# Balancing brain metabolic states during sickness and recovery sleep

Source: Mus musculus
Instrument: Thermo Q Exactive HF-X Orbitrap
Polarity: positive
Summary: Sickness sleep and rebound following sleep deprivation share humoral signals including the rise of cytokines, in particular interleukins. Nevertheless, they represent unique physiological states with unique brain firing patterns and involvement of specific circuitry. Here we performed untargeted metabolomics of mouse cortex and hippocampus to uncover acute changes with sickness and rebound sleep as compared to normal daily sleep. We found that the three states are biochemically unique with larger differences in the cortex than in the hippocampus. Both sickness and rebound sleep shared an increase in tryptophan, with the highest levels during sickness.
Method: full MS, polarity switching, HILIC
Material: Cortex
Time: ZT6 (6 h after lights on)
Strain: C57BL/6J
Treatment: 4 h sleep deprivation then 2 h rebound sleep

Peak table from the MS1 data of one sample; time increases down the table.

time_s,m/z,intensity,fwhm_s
1510,140.082,5.5e5,7
1510,137.082,4.3e5,6
1510,111.092,4.2e5,7
1510,125.082,3.4e5,8
1510,109.076,3.2e5,5
1510,115.087,2.5e5,13
1515,85.076,3.0e6,5
1515,103.087,7.1e5,9
1515,110.071,6.7e5,3
1515,84.056,6.3e5,6
1515,84.081,6.1e5,8
1515,76.039,4.8e5,7
1515,81.045,3.2e5,9
1516,98.071,1.6e6,5
1516,114.066,1.2e6,23
1516,140.082,7.8e5,5
1516,112.087,7.7e5,5
1516,137.082,5.7e5,7
1516,122.071,5.3e5,5
1516,97.076,4.5e5,3
1516,136.087,3.9e5,6
1516,138.066,3.2e5,5
1516,125.082,3.2e5,5
1516,165.077,3.2e5,6
1516,126.066,3.0e5,5
1516,152.082,2.9e5,5
1516,154.097,2.7e5,5
1524,104.071,5.0e6,17
1524,85.076,4.0e6,5
1524,98.071,1.2e6,5
1524,110.071,8.0e5,5
1524,112.087,7.2e5,7
1524,122.071,4.3e5,11
1524,76.039,4.2e5,6
1524,97.076,3.5e5,7
1524,87.055,2.8e5,5
1524,128.118,2.6e5,5
1530,239.139,4.7e6,25
1530,132.102,1.3e6,25
1532,85.076,1.7e6,5
1534,212.090,2.4e5,8
1535,194.085,4.6e6,31
1535,239.139,4.5e6,6
1538,73.076,3.9e5,5
1541,239.139,4.6e6,10
1542,104.071,5.3e6,24
1542,118.086,3.3e6,41
1549,85.076,1.5e6,5
1550,194.085,4.6e6,17
1555,85.076,1.3e6,5
1556,86.060,1.1e6,54
1557,104.071,5.4e6,10
